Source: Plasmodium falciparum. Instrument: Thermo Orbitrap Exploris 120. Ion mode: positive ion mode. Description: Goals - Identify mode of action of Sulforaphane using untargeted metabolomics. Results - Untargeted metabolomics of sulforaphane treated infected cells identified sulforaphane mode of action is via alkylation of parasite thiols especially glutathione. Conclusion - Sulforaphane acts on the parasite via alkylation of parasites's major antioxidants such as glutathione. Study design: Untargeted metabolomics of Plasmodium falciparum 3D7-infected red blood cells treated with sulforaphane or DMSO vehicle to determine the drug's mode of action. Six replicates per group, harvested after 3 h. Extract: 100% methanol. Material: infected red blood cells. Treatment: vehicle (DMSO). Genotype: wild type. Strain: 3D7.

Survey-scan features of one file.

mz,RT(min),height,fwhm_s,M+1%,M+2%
507.181,11.64,5.7e5,11,-,-
226.180,11.64,3.0e5,6,-,-
299.221,11.64,2.5e5,21,-,-
340.246,11.66,6.4e5,12,41,-
104.068,11.66,4.7e5,10,-,-
476.297,11.66,4.7e5,10,-,-
696.287,11.66,3.4e5,14,-,-
461.199,11.66,3.0e5,11,-,-
105.068,11.66,2.8e5,12,-,-
391.157,11.67,1.1e6,13,-,-
330.239,11.67,6.5e5,12,-,-
128.071,11.67,6.4e5,66,-,-
782.573,11.67,4.1e5,10,-,-
454.848,11.67,3.6e5,27,-,-
330.073,11.67,3.0e5,25,-,-
229.182,11.67,2.7e5,9,-,-
172.097,11.67,2.4e5,61,-,-
420.147,11.67,2.3e5,10,-,-
74.096,11.69,1.8e6,25,-,-
556.407,11.69,6.3e5,11,-,-
371.036,11.69,4.4e5,14,-,-
116.071,11.69,3.8e5,30,-,-
319.272,11.69,3.5e5,45,-,-
227.183,11.69,3.1e5,13,-,-
102.128,11.69,3.0e5,25,-,-
481.108,11.69,2.7e5,6,-,-
195.123,11.69,2.6e5,41,-,-
453.316,11.69,2.6e5,12,-,-
300.265,11.69,2.4e5,34,-,-
231.090,11.70,7.8e5,6,-,-
453.364,11.70,7.3e5,64,-,-
248.160,11.70,7.1e5,13,-,-
340.273,11.70,5.5e5,19,-,-
177.025,11.70,5.4e5,11,-,-
231.087,11.70,3.4e5,15,-,-
412.797,11.70,3.4e5,14,-,-
309.129,11.70,3.1e5,15,-,-
203.114,11.70,2.8e5,12,-,-
329.193,11.70,2.6e5,14,-,-
132.102,11.72,4.9e5,31,-,-
679.550,11.72,4.0e5,30,-,-
216.063,11.72,3.5e5,11,-,-
212.090,11.72,3.4e5,7,-,-
231.134,11.72,2.3e5,34,-,-
443.189,11.73,1.9e6,13,14,-
315.159,11.73,1.8e6,15,14,-
231.105,11.73,9.5e5,14,-,-
414.164,11.73,7.9e5,11,20,-
87.055,11.73,6.7e5,12,-,-
359.156,11.73,5.6e5,13,-,-
390.198,11.73,3.1e5,14,-,-
699.256,11.73,2.6e5,29,-,-
232.095,11.75,9.2e5,14,-,-
444.181,11.75,4.8e5,15,-,-
70.064,11.75,3.2e5,13,-,-
112.087,11.76,7.5e5,82,-,-
253.080,11.76,7.3e5,12,-,-
155.043,11.76,7.0e5,13,-,-
227.168,11.76,3.2e5,15,-,-
326.049,11.76,2.4e5,26,-,-
616.177,11.78,1.6e6,30,46,-
520.179,11.78,3.1e5,13,-,-
229.182,11.78,3.0e5,12,-,-
331.111,11.78,2.7e5,10,-,-
292.114,11.78,2.3e5,11,-,-
724.570,11.79,1.5e6,42,45,12
185.116,11.79,5.6e5,16,-,-
457.266,11.79,4.3e5,15,-,-
212.089,11.79,4.0e5,24,-,-
205.082,11.79,2.7e5,11,-,-
191.066,11.81,1.1e6,11,-,-
760.646,11.81,3.9e5,24,-,-
275.062,11.81,2.6e5,11,-,-
475.873,11.81,2.6e5,38,-,-
469.339,11.81,2.4e5,61,-,-
499.405,11.82,8.7e5,37,-,-
235.092,11.82,5.4e5,13,-,-
213.048,11.82,4.4e5,12,-,-
100.076,11.82,3.3e5,45,-,-
158.165,11.82,2.2e5,23,-,-
227.168,11.84,3.7e5,12,-,-
341.218,11.84,3.6e5,17,-,-
266.220,11.84,3.2e5,27,-,-
453.316,11.84,2.8e5,10,-,-
369.225,11.84,2.7e5,18,-,-
433.310,11.84,2.5e5,44,-,-
418.291,11.85,7.3e5,35,-,-
272.233,11.85,6.1e5,31,-,-
428.276,11.85,2.8e5,46,-,-
446.323,11.85,2.7e5,42,-,-
142.026,11.87,2.0e6,11,-,-
95.060,11.87,7.7e5,54,-,-
410.769,11.87,3.0e5,11,-,-
365.105,11.87,2.4e5,25,-,-
176.128,11.87,2.3e5,36,-,-
495.259,11.88,4.4e5,12,-,-
413.790,11.88,4.0e5,51,-,-
305.027,11.88,3.5e5,10,-,-
283.046,11.88,3.4e5,11,-,-
383.218,11.88,3.1e5,57,-,-
257.153,11.88,2.8e5,26,-,-
343.307,11.88,2.8e5,52,-,-
760.535,11.88,2.6e5,8,-,-
412.797,11.88,2.5e5,7,-,-
340.777,11.88,2.3e5,12,-,-
178.059,11.90,4.5e5,24,-,-
327.009,11.90,4.0e5,11,-,-
626.234,11.90,2.7e5,22,-,-
331.254,11.90,2.3e5,50,-,-
307.212,11.90,2.2e5,47,-,-
537.166,11.91,5.2e5,27,-,-
279.093,11.91,3.7e5,6,-,-
276.196,11.93,1.1e6,62,22,-
164.008,11.93,7.5e5,12,-,-
340.246,11.93,6.9e5,36,43,-
227.182,11.93,3.8e5,13,-,-
303.178,11.93,3.6e5,9,-,-
445.165,11.94,2.2e6,12,13,-
349.265,11.94,1.2e6,59,-,-
227.677,11.94,1.0e6,54,-,-
432.307,11.94,1.0e6,41,-,-
213.094,11.94,2.7e5,6,-,-
348.991,11.94,2.2e5,5,-,-
74.096,11.96,1.9e6,22,-,-
198.085,11.96,9.7e5,10,-,-
250.051,11.96,8.0e5,16,-,-
185.990,11.96,6.8e5,11,-,-
247.965,11.96,2.9e5,9,-,-
91.095,11.96,2.8e5,47,-,-
656.253,11.96,2.6e5,10,-,-
122.081,11.97,1.7e6,18,-,-
319.072,11.97,1.2e6,12,-,-
76.039,11.97,7.9e5,13,-,-
207.972,11.97,5.5e5,10,-,-
401.140,11.97,5.0e5,12,-,-
72.044,11.97,5.0e5,42,-,-
341.054,11.97,3.9e5,10,-,-
497.337,11.97,3.6e5,54,-,-
175.119,11.97,2.7e5,12,-,-
159.076,11.99,6.4e5,15,-,-
610.233,11.99,5.1e5,9,27,-
340.248,11.99,4.2e5,17,-,-
227.168,11.99,3.4e5,15,-,-
229.182,11.99,3.0e5,11,-,-
684.684,11.99,2.8e5,14,-,-
447.161,11.99,2.5e5,10,-,-
128.953,12.01,7.5e5,8,-,-
542.221,12.01,5.0e5,13,-,-
236.073,12.01,4.4e5,14,-,-
409.173,12.01,2.7e5,6,-,-
475.827,12.01,2.6e5,18,-,-
312.072,12.01,2.6e5,21,-,-
363.037,12.01,2.6e5,9,-,-
332.057,12.01,2.4e5,9,-,-
252.131,12.02,9.0e5,10,-,-
597.161,12.02,8.1e5,6,28,-
235.080,12.02,7.4e5,16,-,-
340.273,12.02,6.0e5,5,42,-
389.132,12.02,5.6e5,15,-,-
732.251,12.02,4.1e5,8,-,-
234.918,12.02,3.0e5,6,-,-
146.165,12.02,2.9e5,19,-,-
415.619,12.02,2.6e5,8,-,-
250.094,12.02,2.6e5,13,-,-
265.886,12.04,5.0e5,24,-,-
333.169,12.04,4.6e5,15,-,-
212.102,12.04,3.2e5,29,-,-
340.242,12.04,3.2e5,7,-,-
352.701,12.04,2.2e5,12,-,-
362.156,12.04,2.2e5,11,-,-
89.071,12.05,1.5e6,45,-,-
226.904,12.05,2.7e5,4,-,-
248.088,12.05,2.4e5,13,-,-
285.145,12.07,6.3e5,7,-,-
396.219,12.07,4.2e5,37,-,-
227.168,12.07,3.4e5,11,-,-
278.081,12.07,2.7e5,15,-,-
502.251,12.08,1.4e6,11,20,-
318.202,12.08,4.1e5,11,-,-
228.173,12.10,3.8e5,73,-,-
213.094,12.10,3.3e5,10,-,-
118.061,12.10,2.8e5,10,-,-
227.168,12.11,3.3e5,27,-,-
88.039,12.11,3.0e5,11,-,-
276.728,12.11,3.0e5,27,-,-
142.948,12.16,1.2e6,8,-,-
348.773,12.16,2.6e5,34,-,-
340.748,12.16,2.5e5,25,-,-
338.902,12.16,2.4e5,7,-,-
760.536,12.16,2.3e5,9,-,-
447.068,12.17,1.9e6,12,12,-
215.175,12.17,3.2e5,66,-,-
348.257,12.17,3.1e5,22,44,-
796.756,12.17,2.3e5,10,-,-
74.096,12.19,1.9e6,78,-,-
146.980,12.19,8.9e5,58,-,-
360.884,12.19,7.2e5,12,-,-
340.273,12.19,5.4e5,17,-,-
324.059,12.19,4.8e5,15,-,-
556.838,12.19,3.3e5,8,-,-
676.797,12.19,3.2e5,8,-,-
340.279,12.19,3.0e5,23,44,-
480.843,12.20,1.0e6,13,-,-
458.861,12.20,7.1e5,11,-,-
240.925,12.20,5.9e5,12,-,-
578.820,12.20,3.9e5,10,-,-
698.779,12.20,3.8e5,11,-,-
453.316,12.20,2.9e5,22,-,-
818.737,12.20,2.6e5,9,-,-
348.140,12.22,3.9e5,12,-,-
227.183,12.22,3.7e5,48,-,-
382.866,12.23,1.8e6,14,-,-
285.241,12.23,1.3e6,48,34,-
600.802,12.23,1.0e6,13,-,-
262.140,12.23,7.2e5,11,-,-
508.003,12.23,6.4e5,13,-,-
720.761,12.23,3.5e5,12,-,-
465.337,12.23,3.0e5,26,-,-
130.097,12.23,2.6e5,36,-,-
118.086,12.25,2.1e6,37,7,-
395.215,12.25,2.0e6,39,-,-
622.784,12.25,7.4e5,9,-,-
621.384,12.25,4.2e5,41,42,-
742.742,12.25,3.9e5,9,-,-
227.169,12.25,2.6e5,16,-,-
840.719,12.25,2.2e5,8,-,-
502.825,12.26,8.4e5,14,-,-
304.162,12.26,2.9e5,14,-,-
404.848,12.28,6.4e5,8,-,-
524.807,12.28,4.7e5,7,-,-
234.145,12.28,3.4e5,12,-,-
644.766,12.28,3.0e5,7,-,-
546.789,12.28,2.7e5,5,-,-
128.953,12.29,1.8e6,4,-,-
464.334,12.29,1.5e6,37,56,-
186.912,12.29,1.3e6,5,-,-
744.083,12.29,1.1e6,14,29,-
284.889,12.29,1.1e6,9,-,-
426.830,12.29,4.9e5,6,-,-
360.256,12.29,3.9e5,19,-,-
352.755,12.29,3.1e5,22,-,-
306.871,12.31,8.4e5,9,-,-
448.812,12.31,3.3e5,6,-,-
372.545,12.31,3.2e5,12,-,-
328.853,12.33,4.5e5,7,-,-
204.922,12.33,3.4e5,18,-,-
164.930,12.34,1.4e6,16,-,-
412.835,12.34,3.1e5,7,-,-
460.841,12.36,4.2e5,11,-,-
77.944,12.37,1.2e6,100,-,-
266.897,12.37,1.1e6,16,-,-
438.859,12.37,2.3e5,10,-,-
226.904,12.39,1.4e6,17,-,-
180.105,12.39,2.4e5,46,-,-
475.827,12.40,5.8e5,54,-,-
332.869,12.40,5.6e5,12,-,-
78.056,12.40,4.6e5,23,-,-
635.399,12.40,4.2e5,92,-,-
589.045,12.42,3.5e5,11,-,-
482.823,12.42,2.8e5,14,-,-
144.982,12.43,1.8e6,77,-,-
204.134,12.43,2.7e5,14,-,-
584.089,12.43,2.6e5,13,-,-
279.686,12.57,1.3e6,23,34,-
219.134,12.57,2.3e5,11,-,-
478.334,12.58,2.3e5,50,-,-
217.104,12.62,3.0e5,62,-,-
374.156,12.63,1.1e6,13,-,-
261.131,12.63,2.7e5,62,-,-
81.045,12.69,9.5e5,11,-,-
234.909,12.71,2.6e5,15,-,-
166.089,12.74,1.3e6,20,-,-
274.936,12.74,3.6e5,31,-,-
528.307,12.74,2.2e5,15,-,-
128.951,12.75,3.9e5,25,-,-
990.759,12.77,4.7e5,25,-,-
613.159,12.78,6.1e5,14,-,-
685.830,12.78,2.2e5,24,-,-
716.830,12.80,1.5e6,31,-,-
592.829,12.81,1.4e6,34,-,-
420.867,12.81,3.8e5,26,-,-
475.303,12.81,3.7e5,79,-,-
811.803,12.83,3.8e5,36,-,-
381.878,12.83,2.5e5,29,-,-
526.883,12.84,2.1e6,34,-,-
296.918,12.84,1.6e6,37,-,-
654.830,12.84,1.5e6,35,9,6
658.775,12.84,7.0e5,33,-,-
332.057,12.84,6.1e5,33,-,-
416.227,12.84,3.7e5,41,-,-
928.759,12.84,3.3e5,27,-,-
698.768,12.84,2.4e5,33,-,-
1030.778,12.84,2.4e5,25,-,-
252.928,12.86,2.1e6,38,-,-
464.883,12.86,1.9e6,31,6,-
632.848,12.86,1.7e6,32,-,-
548.865,12.86,1.7e6,33,10,-
508.847,12.86,1.5e6,34,-,-
530.829,12.86,1.3e6,34,-,-
676.812,12.86,1.3e6,35,10,-
800.812,12.86,1.2e6,33,-,-
614.811,12.86,1.1e6,33,9,-
698.794,12.86,9.9e5,36,15,-
822.794,12.86,8.8e5,32,-,-
968.777,12.86,7.0e5,33,-,-
610.866,12.86,6.8e5,35,13,-
398.885,12.86,5.1e5,33,-,-
723.476,12.86,4.5e5,58,-,-
475.347,12.86,3.5e5,74,-,-
727.821,12.86,3.5e5,28,-,-
844.776,12.86,3.5e5,29,-,-
764.740,12.86,3.3e5,30,-,-
946.795,12.86,2.9e5,22,-,-
358.919,12.86,2.8e5,36,-,-
791.794,12.86,2.6e5,14,-,-
742.758,12.86,2.5e5,29,-,-
208.939,12.87,2.4e6,37,-,-
570.847,12.87,2.2e6,32,8,-
552.811,12.87,2.2e6,35,-,-
782.776,12.87,5.1e5,31,-,-
760.794,12.87,4.6e5,36,-,-
884.795,12.89,1.0e6,33,18,-
592.804,12.89,7.2e5,38,-,-
778.831,12.89,5.2e5,27,-,-
895.785,12.89,4.7e5,30,-,-
780.803,12.89,3.5e5,26,-,-
636.793,12.90,9.3e5,37,9,-
694.848,12.90,7.8e5,32,-,-
769.812,12.90,3.7e5,31,-,-
212.936,12.90,3.1e5,36,-,-
234.925,12.90,2.4e5,20,-,-
358.893,12.92,1.4e6,34,-,-
906.776,12.92,7.3e5,46,21,-
720.775,12.92,4.7e5,26,-,-
479.197,12.92,4.0e5,44,-,-
354.895,12.92,3.0e5,35,-,-
864.785,12.92,2.8e5,52,-,-
833.785,12.92,2.4e5,18,-,-
113.107,12.93,2.1e6,27,-,-
380.901,12.93,1.2e6,34,-,-
314.903,12.93,9.7e5,34,-,-
738.812,12.93,8.7e5,39,16,-
212.033,12.93,7.2e5,33,-,-
468.206,12.93,6.1e5,50,-,-
937.777,12.93,3.2e5,33,-,-
802.786,12.93,2.8e5,5,-,-
423.247,12.95,1.3e6,73,-,-
342.886,12.95,2.5e5,32,-,-
415.725,12.96,1.1e6,63,-,-
484.277,12.96,6.4e5,16,26,-
236.922,12.96,4.2e5,37,-,-
853.794,12.96,3.5e5,36,-,-
948.768,12.96,2.9e5,32,-,-
234.911,12.98,2.5e5,19,-,-
926.785,12.98,2.4e5,28,-,-
426.716,12.99,6.5e5,49,-,-
842.804,12.99,4.9e5,13,-,-
468.707,12.99,3.2e5,48,-,-
234.910,12.99,2.4e5,19,-,-
477.332,13.01,1.9e6,82,-,-
804.758,13.01,3.5e5,31,-,-
479.698,13.01,2.3e5,38,-,-
696.821,13.04,2.7e5,18,-,-
486.317,13.04,2.2e5,38,-,-
426.215,13.07,1.5e6,57,-,-
250.161,13.07,7.6e5,71,-,-
202.078,13.12,1.5e6,116,-,-
475.343,13.12,3.2e5,12,-,-
203.053,13.13,4.7e5,14,-,-
81.045,13.19,9.1e5,79,-,-
78.056,13.19,3.7e5,6,-,-
404.734,13.25,8.7e5,75,32,-
424.250,13.25,3.0e5,65,-,-
410.234,13.27,6.8e5,84,16,-
340.245,13.30,2.3e5,16,-,-
373.734,13.31,1.1e6,75,-,-
404.233,13.34,1.8e6,74,-,-
321.700,13.34,7.7e5,26,-,-
475.348,13.34,3.7e5,22,-,-
304.162,13.34,3.4e5,9,-,-
979.768,13.38,2.9e5,10,-,-
360.256,13.42,4.1e5,40,-,-
78.056,13.42,3.8e5,38,-,-
322.202,13.42,2.7e5,28,-,-
75.613,13.44,4.5e5,17,-,-
352.755,13.44,3.8e5,34,-,-
363.245,13.44,3.3e5,25,-,-
166.089,13.45,1.8e6,30,-,-
144.982,13.45,1.7e6,25,5,-
74.096,13.48,1.6e6,5,-,-
352.254,13.50,2.2e6,39,-,-
340.270,13.54,3.2e5,14,-,-
227.181,13.54,2.3e5,34,-,-
215.175,13.56,4.1e5,49,-,-
188.116,13.60,4.9e5,13,27,-
760.585,13.62,4.1e5,42,-,-
227.183,13.63,3.3e5,37,-,-
375.224,13.63,2.6e5,10,-,-
360.758,13.63,2.5e5,5,-,-
340.774,13.63,2.3e5,17,-,-
